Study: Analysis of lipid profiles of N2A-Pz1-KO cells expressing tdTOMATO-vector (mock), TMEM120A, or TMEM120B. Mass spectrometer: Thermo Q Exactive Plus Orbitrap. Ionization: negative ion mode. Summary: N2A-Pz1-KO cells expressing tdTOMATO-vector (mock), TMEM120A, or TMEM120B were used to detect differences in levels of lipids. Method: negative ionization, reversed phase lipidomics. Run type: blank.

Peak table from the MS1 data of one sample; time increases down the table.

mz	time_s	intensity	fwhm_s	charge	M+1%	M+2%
413.290	924	1.9e4	5	-	-	-
489.898	924	2.3e4	30	-	-	-
283.155	924	2.1e4	10	-	-	-
679.663	925	2.7e4	18	-	-	-
213.015	925	2.4e4	19	-	-	-
260.999	925	2.2e4	14	-	-	-
723.725	925	7.8e4	12	-	-	-
589.593	925	5.0e4	11	1	48	-
429.877	925	3.0e4	12	-	-	-
239.025	925	2.2e4	16	-	-	-
270.216	925	2.1e4	6	-	-	-
245.140	925	2.1e4	6	-	-	-
202.940	926	2.0e4	7	-	-	-
627.912	926	2.6e4	3	-	-	-
246.038	926	2.1e4	12	-	-	-
464.850	926	1.9e4	8	-	-	-
221.082	927	2.0e4	5	-	-	-
271.228	927	4.8e4	31	-	-	-
737.704	927	3.1e4	8	-	-	-
607.631	927	3.0e4	9	-	-	-
297.817	927	2.7e4	72	-	-	-
389.270	927	2.2e4	6	-	-	-
289.902	928	5.6e4	86	-	-	-
439.379	928	2.5e4	13	-	-	-
301.217	928	2.2e4	10	-	-	-
539.504	928	2.0e4	13	-	-	-
239.129	928	8.4e4	3	-	-	-
234.158	928	2.3e4	29	-	-	-
325.104	928	2.0e4	7	-	-	-
655.617	929	2.8e4	9	-	-	-
371.124	929	2.1e4	13	-	-	-
289.034	929	4.0e4	4	-	-	-
682.637	929	3.3e4	15	-	-	-
701.645	929	2.4e4	12	-	-	-
303.145	929	2.0e4	17	-	-	-
295.228	929	1.9e4	3	-	-	-
412.286	930	2.6e4	19	-	-	-
424.178	930	5.4e4	92	-	-	-
285.207	931	2.6e4	49	-	-	-
654.887	931	2.5e4	58	-	-	-
403.264	931	5.3e4	76	-	-	-
213.077	931	2.8e4	10	-	-	-
290.985	931	2.6e4	24	-	-	-
212.988	931	2.5e4	44	-	-	-
298.247	931	2.1e4	9	-	-	-
269.176	931	2.0e4	25	-	-	-
426.995	931	1.9e4	3	-	-	-
623.954	932	4.9e4	32	-	-	-
227.093	932	3.5e4	46	-	-	-
293.823	932	3.4e4	63	-	-	-
259.909	932	2.8e4	4	-	-	-
283.155	932	2.4e4	15	-	-	-
481.022	932	2.0e4	13	-	-	-
448.274	932	2.0e4	4	-	-	-
241.983	932	2.6e4	44	-	-	-
344.087	932	2.3e4	15	-	-	-
412.343	932	1.9e4	9	-	-	-
231.944	933	6.5e4	65	-	-	-
286.039	933	5.3e4	7	-	-	-
271.835	933	4.4e4	45	-	-	-
635.662	933	2.2e4	9	-	-	-
204.925	934	6.0e4	63	-	-	-
731.599	934	3.1e4	9	-	-	-
341.223	934	2.6e4	23	-	-	-
241.987	934	2.5e4	59	-	-	-
351.221	934	2.1e4	17	-	-	-
256.934	934	2.1e4	7	-	-	-
286.202	934	2.1e4	3	-	-	-
411.165	934	2.1e4	14	-	-	-
393.268	935	4.9e4	79	-	-	-
239.092	935	2.2e4	4	-	-	-
241.145	936	3.3e4	81	-	-	-
407.817	936	3.2e4	15	-	-	-
430.946	936	2.2e4	17	-	-	-
522.533	936	2.1e4	15	-	-	-
407.283	936	1.9e4	5	-	-	-
464.850	936	1.9e4	8	-	-	-
634.659	936	6.5e4	22	-	-	-
291.899	936	2.9e4	30	-	-	-
615.929	936	2.9e4	21	-	-	-
257.947	936	2.2e4	10	-	-	-
495.139	936	2.0e4	8	-	-	-
363.252	936	1.9e4	8	-	-	-
321.211	937	2.6e4	44	-	-	-
810.758	937	2.0e4	6	-	-	-
322.839	937	5.8e4	91	-	-	-
383.143	937	4.2e4	131	-	-	-
347.861	938	5.2e4	106	-	-	-
766.777	938	2.9e4	15	-	-	-
229.108	938	2.6e4	46	-	-	-
213.038	938	2.2e4	25	-	-	-
533.530	938	2.1e4	7	-	-	-
262.883	939	4.4e4	74	-	-	-
508.518	939	2.2e4	6	-	-	-
431.874	939	2.2e4	16	-	-	-
286.928	939	2.0e4	13	-	-	-
209.949	939	6.2e4	49	-	-	-
765.773	939	4.5e4	11	-	-	-
201.802	939	2.4e4	21	-	-	-
439.379	939	2.0e4	21	-	-	-
264.880	940	3.4e4	31	-	-	-
315.075	940	2.1e4	4	-	-	-
371.905	940	2.1e4	8	-	-	-
286.039	940	6.8e4	9	-	-	-
341.196	940	4.1e4	8	-	-	-
751.758	941	3.5e4	10	1	52	-
355.112	941	2.8e4	55	-	-	-
660.674	941	7.1e4	15	-	-	-
631.640	941	3.9e4	13	-	-	-
721.709	941	3.8e4	12	-	-	-
392.975	941	2.5e4	22	-	-	-
323.220	941	2.3e4	6	-	-	-
482.298	941	2.1e4	28	-	-	-
298.247	941	1.9e4	11	-	-	-
253.145	942	4.5e4	15	-	-	-
286.202	942	2.5e4	40	-	-	-
338.937	942	2.2e4	21	-	-	-
282.252	942	8.2e4	268	-	-	-
237.861	942	2.8e4	115	-	-	-
387.004	942	2.6e4	12	-	-	-
655.943	942	2.3e4	6	-	-	-
645.656	943	7.9e4	16	-	-	-
319.241	943	4.2e4	102	-	-	-
273.098	943	2.5e4	42	-	-	-
245.139	943	2.3e4	22	-	-	-
283.112	943	2.1e4	12	-	-	-
259.909	943	2.3e4	14	-	-	-
694.958	943	2.3e4	33	-	-	-
285.171	943	2.1e4	4	-	-	-
418.974	944	2.8e4	155	-	-	-
724.684	944	2.3e4	10	-	-	-
213.015	944	2.2e4	8	-	-	-
321.924	944	2.0e4	5	-	-	-
466.311	944	1.9e4	8	-	-	-
534.019	944	3.2e4	6	-	-	-
509.975	944	2.3e4	10	-	-	-
397.150	944	2.0e4	10	-	-	-
406.304	944	2.0e4	6	-	-	-
286.039	945	7.0e4	11	-	-	-
646.659	945	4.4e4	12	-	-	-
217.108	945	2.6e4	10	-	-	-
729.676	945	2.0e4	5	-	-	-
743.691	945	2.0e4	4	-	-	-
451.452	945	1.9e4	9	-	-	-
349.858	945	4.2e4	64	-	-	-
432.838	945	2.6e4	46	-	-	-
299.186	945	2.0e4	12	-	-	-
648.675	946	7.6e4	17	1	34	-
279.164	946	4.0e4	21	-	-	-
278.153	946	2.3e4	32	-	-	-
213.077	946	2.1e4	10	-	-	-
200.961	946	2.1e4	13	-	-	-
778.590	946	1.9e4	4	-	-	-
238.988	946	3.3e4	52	-	-	-
235.041	946	2.8e4	77	-	-	-
627.912	946	2.5e4	10	-	-	-
539.504	946	2.1e4	15	-	-	-
243.036	946	2.1e4	11	-	-	-
309.280	946	2.0e4	19	-	-	-
239.025	947	2.2e4	28	-	-	-
246.038	947	2.0e4	3	-	-	-
676.708	948	4.2e4	21	-	-	-
315.229	948	4.1e4	62	-	-	-
239.987	948	3.3e4	121	-	-	-
305.172	948	2.6e4	62	-	-	-
475.175	948	2.5e4	6	-	-	-
227.054	948	2.3e4	11	-	-	-
248.080	948	2.1e4	3	-	-	-
473.283	948	3.3e4	8	-	-	-
380.798	948	3.0e4	40	-	-	-
320.842	949	5.9e4	93	-	-	-
343.176	949	2.6e4	63	-	-	-
219.855	949	1.9e4	8	-	-	-
213.015	949	3.7e4	5	-	-	-
267.160	950	3.3e4	47	-	-	-
309.173	950	2.2e4	15	-	-	-
257.103	950	2.2e4	24	-	-	-
408.191	950	2.1e4	6	-	-	-
387.004	950	2.1e4	6	-	-	-
383.175	950	2.0e4	5	-	-	-
343.285	950	5.2e4	136	-	-	-
491.869	950	3.8e4	25	-	-	-
400.255	950	1.9e4	7	-	-	-
259.064	950	1.9e4	10	-	-	-
281.143	951	2.2e4	31	-	-	-
289.993	951	2.2e4	11	-	-	-
453.395	951	2.1e4	4	-	-	-
394.976	951	2.0e4	17	-	-	-
675.704	951	7.8e4	24	-	-	-
644.960	951	3.8e4	91	-	-	-
808.823	951	2.1e4	12	-	-	-
385.140	951	2.0e4	5	-	-	-
229.108	952	2.8e4	13	-	-	-
269.176	952	2.0e4	17	-	-	-
269.838	952	4.7e4	39	-	-	-
213.015	952	2.1e4	4	-	-	-
350.010	952	2.0e4	7	-	-	-
239.096	953	5.9e4	30	-	-	-
202.940	953	2.6e4	21	-	-	-
324.836	953	2.1e4	20	-	-	-
346.260	953	2.5e4	4	-	-	-
235.864	954	3.8e4	66	-	-	-
388.029	954	2.3e4	5	-	-	-
249.150	954	2.2e4	5	-	-	-
265.963	954	2.0e4	9	-	-	-
665.355	954	2.0e4	11	-	-	-
290.029	954	2.0e4	13	-	-	-
430.057	954	1.9e4	4	-	-	-
239.092	955	2.6e4	6	-	-	-
432.838	955	2.6e4	10	-	-	-
411.348	955	2.3e4	40	-	-	-
206.922	955	2.1e4	22	-	-	-
325.004	955	2.1e4	5	-	-	-
663.693	955	2.0e4	3	-	-	-
408.191	955	2.2e4	5	-	-	-
286.039	956	7.2e4	3	-	-	-
233.043	956	2.1e4	12	-	-	-
236.947	956	2.6e4	31	-	-	-
626.892	956	2.1e4	17	-	-	-
793.804	956	2.0e4	10	-	-	-
342.128	956	2.0e4	6	-	-	-
494.886	956	1.9e4	13	-	-	-
469.203	957	2.7e4	36	-	-	-
315.181	957	2.6e4	20	-	-	-
433.045	957	2.4e4	14	-	-	-
213.113	957	2.4e4	16	-	-	-
371.124	957	2.1e4	16	-	-	-
432.868	957	8.2e4	255	-	-	-
292.062	957	2.8e4	37	-	-	-
448.274	957	2.7e4	12	-	-	-
213.015	957	2.4e4	4	-	-	-
397.150	957	2.3e4	17	-	-	-
213.077	957	2.2e4	23	-	-	-
209.080	957	2.0e4	7	-	-	-
807.820	958	3.2e4	15	-	-	-
321.211	958	2.3e4	27	-	-	-
344.128	958	1.9e4	7	-	-	-
594.964	958	7.6e4	426	-	-	-
286.039	958	7.4e4	11	-	-	-
295.820	959	5.1e4	22	-	-	-
229.145	959	3.6e4	62	-	-	-
313.239	959	3.2e4	34	-	-	-
239.202	959	2.3e4	43	-	-	-
359.184	959	2.1e4	40	-	-	-
690.723	960	5.6e4	15	-	-	-
323.220	960	2.1e4	18	-	-	-
259.909	960	2.1e4	12	-	-	-
409.405	960	2.0e4	5	-	-	-
687.704	960	5.8e4	14	1	45	-
257.015	960	5.4e4	163	-	-	-
383.175	960	2.1e4	7	-	-	-
701.719	961	7.5e4	13	-	-	-
705.742	962	2.9e4	13	-	-	-
788.978	962	2.8e4	40	-	-	-
227.054	962	2.1e4	8	-	-	-
301.217	962	2.1e4	10	-	-	-
591.608	962	1.9e4	6	-	-	-
492.889	962	6.2e4	167	-	-	-
341.223	962	2.4e4	13	-	-	-
412.343	962	2.2e4	5	-	-	-
200.997	963	4.8e4	52	-	-	-
702.723	963	4.0e4	12	-	-	-
673.688	963	2.4e4	26	-	-	-
213.015	963	2.4e4	8	-	-	-
295.228	963	2.3e4	3	-	-	-
287.150	963	2.2e4	15	-	-	-
654.923	964	2.3e4	6	-	-	-
273.134	964	2.2e4	19	-	-	-
394.976	964	2.1e4	11	-	-	-
245.103	965	2.7e4	58	-	-	-
407.283	965	2.2e4	5	-	-	-
309.280	965	2.0e4	13	-	-	-
261.134	965	2.3e4	8	-	-	-
489.872	965	1.9e4	13	-	-	-
299.259	966	4.2e4	55	-	-	-
204.940	966	3.0e4	100	-	-	-
435.026	966	2.4e4	22	-	-	-
241.983	966	2.2e4	25	-	-	-
371.905	966	1.9e4	11	-	-	-
298.247	966	2.4e4	17	-	-	-
321.924	966	2.1e4	22	-	-	-
382.795	966	1.9e4	5	-	-	-
383.175	966	1.9e4	11	-	-	-
243.160	967	3.7e4	15	-	-	-
201.077	967	3.1e4	81	-	-	-
347.966	967	2.8e4	40	-	-	-
378.800	967	2.4e4	79	-	-	-
303.233	967	2.2e4	9	-	-	-
1055.895	967	3.0e4	13	-	-	-
286.928	967	2.4e4	20	-	-	-
314.893	967	2.1e4	10	-	-	-
221.852	967	2.1e4	23	-	-	-
213.015	968	2.9e4	3	-	-	-
429.053	968	6.8e4	29	-	-	-
344.128	968	2.3e4	3	-	-	-
433.045	968	2.0e4	22	-	-	-
1053.888	969	8.6e4	12	1	79	-
489.898	969	3.0e4	60	-	-	-
217.108	969	2.1e4	15	-	-	-
654.887	969	1.9e4	9	-	-	-
394.175	969	2.8e4	72	-	-	-
231.124	969	2.4e4	37	-	-	-
409.067	969	2.3e4	10	-	-	-
363.252	969	2.0e4	27	-	-	-
647.671	970	2.0e4	4	-	-	-
279.164	970	4.3e4	17	-	-	-
718.754	971	4.1e4	19	-	-	-
665.355	971	2.1e4	8	-	-	-
257.103	971	2.1e4	25	-	-	-
214.145	971	2.9e4	18	-	-	-
405.925	971	2.6e4	20	-	-	-
269.176	971	2.1e4	6	-	-	-
491.070	971	2.0e4	7	-	-	-
263.072	972	4.8e4	118	-	-	-
253.145	972	3.8e4	28	-	-	-
369.301	972	3.5e4	44	-	-	-
303.145	972	2.5e4	5	-	-	-
301.166	972	2.5e4	27	-	-	-
229.108	972	2.5e4	22	-	-	-
227.054	972	2.2e4	10	-	-	-
229.181	972	2.9e4	26	-	-	-
214.189	972	2.4e4	17	-	-	-
278.184	973	5.1e4	142	-	-	-
285.207	973	2.7e4	65	-	-	-
313.061	973	2.5e4	32	-	-	-
407.283	973	2.4e4	11	-	-	-
309.173	973	2.1e4	11	-	-	-
708.896	973	2.0e4	5	-	-	-
489.872	973	1.9e4	27	-	-	-
313.165	973	6.2e4	202	-	-	-
717.751	973	5.4e4	24	-	-	-
277.145	973	4.4e4	136	-	-	-
290.985	973	2.7e4	77	-	-	-
694.958	973	2.6e4	18	-	-	-
254.221	974	3.1e4	39	-	-	-
654.887	974	2.5e4	13	-	-	-
298.247	974	2.3e4	4	-	-	-
240.024	974	2.2e4	23	-	-	-
429.969	974	2.6e4	23	-	-	-
466.311	974	1.9e4	12	-	-	-
242.221	975	4.8e4	23	-	-	-
299.223	975	3.7e4	53	-	-	-
303.145	975	2.2e4	5	-	-	-
410.162	976	7.0e4	207	-	-	-
744.769	976	3.0e4	17	-	-	-
321.924	976	2.5e4	4	-	-	-
289.998	976	2.4e4	31	-	-	-
273.135	976	2.2e4	18	-	-	-
500.967	976	2.0e4	5	-	-	-
245.103	976	2.8e4	46	-	-	-
563.578	976	2.0e4	6	-	-	-
626.892	976	1.9e4	5	-	-	-
259.064	977	2.5e4	17	-	-	-
315.181	977	2.2e4	33	-	-	-
314.893	977	2.2e4	9	-	-	-
314.060	977	2.1e4	8	-	-	-
201.150	977	3.1e4	64	-	-	-
245.140	977	2.7e4	9	-	-	-
450.045	977	2.7e4	14	-	-	-
270.216	977	2.1e4	9	-	-	-
291.210	977	1.9e4	13	-	-	-
468.282	978	2.6e4	116	-	-	-
279.127	978	2.5e4	28	-	-	-
481.022	978	2.0e4	4	-	-	-
743.766	978	5.5e4	16	-	-	-
389.270	978	3.4e4	25	-	-	-
306.972	978	2.5e4	6	-	-	-
313.192	978	2.3e4	6	-	-	-
225.150	979	4.5e4	88	-	-	-
323.107	979	4.4e4	22	-	-	-
491.895	979	2.3e4	21	-	-	-
283.155	979	2.2e4	33	-	-	-
239.093	979	2.2e4	9	-	-	-
388.030	979	2.0e4	9	-	-	-
288.994	979	7.4e4	339	-	-	-
255.197	979	4.4e4	20	-	-	-
747.788	979	2.5e4	12	-	-	-
289.993	980	2.7e4	27	-	-	-
387.004	980	2.3e4	11	-	-	-
470.219	980	2.1e4	7	-	-	-
429.054	980	8.6e4	12	-	-	-
215.165	980	4.3e4	85	-	-	-
491.070	980	2.2e4	12	-	-	-
213.015	980	2.1e4	6	-	-	-
299.202	981	4.9e4	111	-	-	-
591.609	981	2.5e4	6	-	-	-
731.766	981	6.6e4	17	-	-	-
729.750	981	3.4e4	16	1	62	-
431.874	981	2.4e4	25	-	-	-
239.129	982	7.8e4	2	-	-	-
257.140	982	2.8e4	100	-	-	-
746.785	982	6.0e4	15	-	-	-
301.217	982	2.4e4	97	-	-	-
383.175	983	1.9e4	5	-	-	-
286.039	983	8.6e4	13	-	-	-
493.866	983	3.3e4	32	-	-	-
233.043	983	2.4e4	8	-	-	-
289.031	984	4.7e4	16	-	-	-
732.769	984	4.3e4	13	-	-	-
371.905	984	2.5e4	23	-	-	-
